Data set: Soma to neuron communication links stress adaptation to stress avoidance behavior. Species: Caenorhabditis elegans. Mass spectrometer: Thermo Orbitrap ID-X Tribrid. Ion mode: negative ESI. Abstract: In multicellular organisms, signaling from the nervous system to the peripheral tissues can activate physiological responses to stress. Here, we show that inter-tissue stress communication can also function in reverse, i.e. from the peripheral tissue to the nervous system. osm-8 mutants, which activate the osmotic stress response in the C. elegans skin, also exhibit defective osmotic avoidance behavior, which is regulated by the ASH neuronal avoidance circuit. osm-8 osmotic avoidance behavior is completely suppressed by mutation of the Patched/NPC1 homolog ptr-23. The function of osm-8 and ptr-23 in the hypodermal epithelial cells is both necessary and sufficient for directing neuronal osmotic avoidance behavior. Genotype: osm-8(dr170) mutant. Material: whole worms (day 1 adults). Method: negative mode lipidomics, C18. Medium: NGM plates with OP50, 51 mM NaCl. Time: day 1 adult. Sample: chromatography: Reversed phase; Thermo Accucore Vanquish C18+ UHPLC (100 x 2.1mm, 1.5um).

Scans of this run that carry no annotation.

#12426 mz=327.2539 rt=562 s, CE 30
ProductMz & abundance \\
59.0139 & 573 \\
99.0462 & 246 \\
304.9322 & 205 \\
327.2588 & 999 \\

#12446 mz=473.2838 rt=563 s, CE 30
ProductMz & abundance \\
59.0138 & 393 \\
87.0088 & 70 \\
130.9356 & 65 \\
473.2833 & 999 \\

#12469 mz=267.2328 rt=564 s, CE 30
ProductMz & abundance \\
87.0087 & 54 \\
152.5987 & 57 \\
267.2325 & 999 \\

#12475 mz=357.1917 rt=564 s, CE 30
ProductMz & abundance \\
59.0138 & 999 \\
87.0084 & 290 \\
97.0659 & 300 \\
260.9969 & 293 \\
357.1895 & 507 \\

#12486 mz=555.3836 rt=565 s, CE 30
ProductMz & abundance \\
138.8982 & 31 \\
253.1406 & 30 \\
466.2102 & 33 \\
476.6671 & 30 \\
555.3848 & 999 \\

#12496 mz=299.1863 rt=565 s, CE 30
ProductMz & abundance \\
59.0138 & 865 \\
83.0499 & 402 \\
87.0087 & 762 \\
113.0610 & 318 \\
115.9966 & 321 \\
143.0713 & 437 \\
217.0046 & 745 \\
231.8848 & 336 \\
299.1898 & 999 \\

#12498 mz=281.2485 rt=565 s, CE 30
ProductMz & abundance \\
237.1857 & 5 \\
281.2486 & 999 \\

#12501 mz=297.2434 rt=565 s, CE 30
ProductMz & abundance \\
76.0984 & 39 \\
297.2431 & 999 \\

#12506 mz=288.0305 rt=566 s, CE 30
ProductMz & abundance \\
59.0138 & 999 \\
59.9286 & 21 \\
185.9630 & 45 \\
202.8381 & 20 \\
203.9730 & 150 \\
227.9728 & 175 \\
228.9803 & 37 \\

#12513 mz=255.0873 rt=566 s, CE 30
ProductMz & abundance \\
255.1241 & 13 \\
255.1605 & 18 \\
255.1970 & 119 \\
255.2325 & 999 \\
255.2600 & 14 \\

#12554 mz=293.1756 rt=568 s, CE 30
ProductMz & abundance \\
66.9561 & 363 \\
74.0386 & 390 \\
193.1596 & 999 \\
249.1861 & 598 \\
293.1781 & 601 \\

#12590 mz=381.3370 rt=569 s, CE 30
ProductMz & abundance \\
59.0140 & 325 \\
59.7286 & 247 \\
111.7819 & 237 \\
381.3344 & 999 \\

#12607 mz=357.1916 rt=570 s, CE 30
ProductMz & abundance \\
59.0138 & 999 \\
143.0715 & 474 \\
343.0695 & 278 \\
357.1883 & 527 \\

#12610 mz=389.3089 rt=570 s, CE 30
ProductMz & abundance \\
59.0138 & 999 \\
87.0082 & 94 \\
145.0505 & 51 \\
329.1626 & 58 \\

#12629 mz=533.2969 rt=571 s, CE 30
ProductMz & abundance \\
57.0316 & 447 \\
57.0348 & 445 \\
59.0141 & 999 \\
71.0790 & 427 \\
92.9615 & 411 \\
113.0615 & 488 \\
215.0326 & 412 \\
470.0484 & 474 \\

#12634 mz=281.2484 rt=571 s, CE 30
ProductMz & abundance \\
237.1859 & 6 \\
281.2486 & 999 \\

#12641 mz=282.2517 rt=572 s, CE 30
ProductMz & abundance \\
94.0733 & 79 \\
103.7296 & 81 \\
104.7538 & 68 \\
116.7846 & 72 \\
130.7189 & 72 \\
131.8035 & 67 \\
239.1644 & 68 \\
282.2516 & 999 \\

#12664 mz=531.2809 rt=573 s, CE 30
ProductMz & abundance \\
59.0139 & 999 \\
82.6061 & 410 \\
146.2693 & 445 \\
348.2062 & 351 \\

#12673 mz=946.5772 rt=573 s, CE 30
ProductMz & abundance \\
141.0168 & 999 \\
301.2179 & 35 \\
842.4944 & 22 \\

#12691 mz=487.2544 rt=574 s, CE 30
ProductMz & abundance \\
59.0139 & 999 \\
87.0091 & 312 \\
130.1636 & 281 \\
144.0967 & 261 \\
286.7039 & 273 \\
411.9957 & 323 \\

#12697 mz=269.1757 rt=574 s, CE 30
ProductMz & abundance \\
59.0137 & 434 \\
269.1753 & 999 \\

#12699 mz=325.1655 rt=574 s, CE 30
ProductMz & abundance \\
281.2486 & 999 \\

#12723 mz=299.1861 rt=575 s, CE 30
ProductMz & abundance \\
59.0139 & 832 \\
87.0089 & 407 \\
90.0538 & 265 \\
121.1625 & 367 \\
172.9402 & 236 \\
217.0034 & 617 \\
299.1891 & 999 \\

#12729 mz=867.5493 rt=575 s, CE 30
ProductMz & abundance \\
128.8466 & 94 \\
139.8229 & 104 \\
257.2278 & 220 \\
258.2316 & 148 \\
281.2482 & 496 \\
282.2515 & 558 \\
283.2559 & 293 \\
284.2592 & 107 \\
301.2182 & 660 \\
302.2209 & 999 \\
303.2247 & 638 \\
304.2275 & 162 \\
431.2473 & 86 \\
516.6197 & 98 \\
792.5402 & 184 \\
793.5488 & 320 \\

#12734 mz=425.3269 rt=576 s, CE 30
ProductMz & abundance \\
59.0142 & 491 \\
61.2815 & 328 \\
67.6729 & 307 \\
262.3582 & 288 \\
425.3254 & 999 \\

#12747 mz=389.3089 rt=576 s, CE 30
ProductMz & abundance \\
59.0138 & 999 \\
87.0088 & 107 \\
123.0613 & 52 \\
139.0758 & 69 \\

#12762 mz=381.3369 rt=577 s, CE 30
ProductMz & abundance \\
52.2865 & 217 \\
53.6939 & 237 \\
54.8645 & 254 \\
57.5328 & 208 \\
76.8266 & 233 \\
126.3974 & 234 \\
131.6692 & 241 \\
221.1101 & 253 \\
381.3347 & 999 \\

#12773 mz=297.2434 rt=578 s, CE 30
ProductMz & abundance \\
254.8465 & 37 \\
297.2436 & 999 \\

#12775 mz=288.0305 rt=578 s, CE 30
ProductMz & abundance \\
59.0138 & 999 \\
60.8926 & 20 \\
62.0032 & 21 \\
185.9627 & 54 \\
203.9724 & 113 \\
227.9730 & 144 \\
228.9802 & 52 \\

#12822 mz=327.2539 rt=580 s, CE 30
ProductMz & abundance \\
51.8540 & 182 \\
52.0365 & 171 \\
53.4865 & 201 \\
59.0140 & 430 \\
59.4954 & 137 \\
59.5431 & 158 \\
130.7850 & 172 \\
156.3733 & 156 \\
327.2565 & 999 \\

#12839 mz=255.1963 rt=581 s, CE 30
ProductMz & abundance \\
87.0085 & 100 \\
255.1967 & 999 \\

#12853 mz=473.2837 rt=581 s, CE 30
ProductMz & abundance \\
59.0138 & 278 \\
87.0088 & 70 \\
88.9978 & 49 \\
473.2820 & 999 \\

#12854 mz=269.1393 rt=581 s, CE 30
ProductMz & abundance \\
269.1755 & 279 \\
269.2125 & 999 \\
269.2495 & 951 \\
269.2827 & 135 \\

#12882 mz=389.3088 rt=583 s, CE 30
ProductMz & abundance \\
59.0138 & 999 \\
70.7227 & 46 \\
72.5147 & 48 \\
87.0088 & 76 \\
89.5027 & 48 \\
94.6808 & 45 \\
329.1604 & 85 \\

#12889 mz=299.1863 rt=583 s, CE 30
ProductMz & abundance \\
52.9019 & 272 \\
59.0139 & 466 \\
59.0448 & 273 \\
87.0088 & 843 \\
89.0199 & 265 \\
113.0611 & 550 \\
217.0020 & 397 \\
299.1885 & 999 \\

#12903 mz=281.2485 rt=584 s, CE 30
ProductMz & abundance \\
237.1860 & 5 \\
281.2486 & 999 \\

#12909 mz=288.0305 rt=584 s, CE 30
ProductMz & abundance \\
59.0138 & 999 \\
87.0088 & 22 \\
185.9625 & 28 \\
203.9734 & 118 \\
227.9732 & 182 \\
253.1793 & 24 \\

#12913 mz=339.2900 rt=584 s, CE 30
ProductMz & abundance \\
339.1421 & 92 \\
339.2514 & 102 \\
339.2913 & 999 \\
339.3337 & 83 \\

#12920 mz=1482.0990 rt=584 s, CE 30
ProductMz & abundance \\
241.2187 & 436 \\
288.2923 & 999 \\
431.7288 & 124 \\
740.5482 & 770 \\

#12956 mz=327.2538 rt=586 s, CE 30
ProductMz & abundance \\
59.0138 & 546 \\
86.9425 & 177 \\
164.0818 & 176 \\
309.2447 & 376 \\
327.2561 & 999 \\

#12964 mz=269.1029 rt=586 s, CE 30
ProductMz & abundance \\
135.0914 & 999 \\

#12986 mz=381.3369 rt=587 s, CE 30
ProductMz & abundance \\
59.0142 & 999 \\
67.4574 & 750 \\
70.0443 & 757 \\
71.7818 & 763 \\
81.5007 & 767 \\
98.1743 & 810 \\
111.2741 & 693 \\
119.4349 & 742 \\
133.4275 & 745 \\
174.4235 & 746 \\
218.5857 & 754 \\
261.4624 & 705 \\

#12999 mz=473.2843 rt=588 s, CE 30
ProductMz & abundance \\
59.0138 & 373 \\
87.0091 & 102 \\
87.9684 & 83 \\
473.2829 & 999 \\

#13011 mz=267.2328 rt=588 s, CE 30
ProductMz & abundance \\
75.3787 & 65 \\
78.1247 & 55 \\
83.4506 & 61 \\
89.0658 & 63 \\
101.5729 & 56 \\
116.5679 & 60 \\
267.2331 & 999 \\

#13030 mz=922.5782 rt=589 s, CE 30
ProductMz & abundance \\
107.0656 & 57 \\
141.0168 & 999 \\
825.5876 & 60 \\
865.6262 & 57 \\

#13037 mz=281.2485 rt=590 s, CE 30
ProductMz & abundance \\
87.0087 & 5 \\
281.2485 & 999 \\

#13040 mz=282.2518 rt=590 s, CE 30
ProductMz & abundance \\
62.0369 & 75 \\
66.0540 & 64 \\
83.0500 & 66 \\
208.8819 & 85 \\
267.0049 & 62 \\
282.2525 & 999 \\

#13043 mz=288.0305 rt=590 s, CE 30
ProductMz & abundance \\
59.0138 & 999 \\
185.9619 & 26 \\
187.2039 & 22 \\
203.9726 & 108 \\
227.9732 & 133 \\
228.9811 & 27 \\

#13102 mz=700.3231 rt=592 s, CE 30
ProductMz & abundance \\
100.1736 & 816 \\
126.8115 & 814 \\
176.3705 & 867 \\
216.6433 & 887 \\
446.0471 & 891 \\
475.4550 & 999 \\

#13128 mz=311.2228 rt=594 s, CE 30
ProductMz & abundance \\
299.7893 & 348 \\
311.2216 & 999 \\

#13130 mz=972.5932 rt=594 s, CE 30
ProductMz & abundance \\
141.0167 & 999 \\
194.3466 & 114 \\
194.6354 & 97 \\
253.6680 & 93 \\
337.2276 & 108 \\
340.6946 & 101 \\

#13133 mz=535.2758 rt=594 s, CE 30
ProductMz & abundance \\
59.0139 & 999 \\
61.9882 & 856 \\
62.9421 & 459 \\
72.0991 & 431 \\
104.8516 & 446 \\

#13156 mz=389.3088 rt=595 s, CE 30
ProductMz & abundance \\
59.0138 & 999 \\
59.1282 & 61 \\
83.5726 & 64 \\
87.0087 & 78 \\
90.5067 & 69 \\
115.2530 & 59 \\
161.2393 & 62 \\
282.9522 & 69 \\

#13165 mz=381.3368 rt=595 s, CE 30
ProductMz & abundance \\
50.9523 & 198 \\
97.1148 & 202 \\
121.0297 & 245 \\
217.0039 & 511 \\
381.3318 & 999 \\

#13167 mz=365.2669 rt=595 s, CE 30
ProductMz & abundance \\
59.0139 & 319 \\
98.1282 & 228 \\
251.1607 & 225 \\
283.2633 & 999 \\

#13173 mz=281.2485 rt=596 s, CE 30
ProductMz & abundance \\
237.1866 & 6 \\
281.2486 & 999 \\

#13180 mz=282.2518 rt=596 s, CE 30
ProductMz & abundance \\
83.0503 & 79 \\
91.3065 & 76 \\
102.5261 & 56 \\
160.1667 & 69 \\
282.2520 & 999 \\

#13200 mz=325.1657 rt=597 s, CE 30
ProductMz & abundance \\
55.9290 & 686 \\
59.0139 & 999 \\
159.8906 & 719 \\
181.1758 & 729 \\
184.8731 & 838 \\
257.1267 & 702 \\

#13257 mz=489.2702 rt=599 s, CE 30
ProductMz & abundance \\
59.0139 & 999 \\
61.9887 & 536 \\
80.8846 & 470 \\
87.0091 & 533 \\
90.0927 & 477 \\
108.9671 & 456 \\
119.9344 & 537 \\
145.0507 & 433 \\
158.9749 & 535 \\
278.8928 & 531 \\
405.0255 & 478 \\

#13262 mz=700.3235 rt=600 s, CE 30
ProductMz & abundance \\
82.3874 & 763 \\
91.2708 & 817 \\
107.2790 & 822 \\
164.3496 & 999 \\
171.4720 & 728 \\
182.4333 & 774 \\
190.8531 & 813 \\

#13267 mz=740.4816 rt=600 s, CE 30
ProductMz & abundance \\
190.0966 & 102 \\
241.2174 & 320 \\
265.2183 & 273 \\
267.2323 & 113 \\
277.2177 & 201 \\
288.2920 & 999 \\
396.0436 & 104 \\
707.0213 & 91 \\

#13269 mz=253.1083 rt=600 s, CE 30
ProductMz & abundance \\
50.0470 & 220 \\
209.1552 & 999 \\
247.7482 & 214 \\

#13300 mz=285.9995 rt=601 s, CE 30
ProductMz & abundance \\
59.0138 & 999 \\
134.1231 & 250 \\
197.8165 & 255 \\
220.2550 & 236 \\
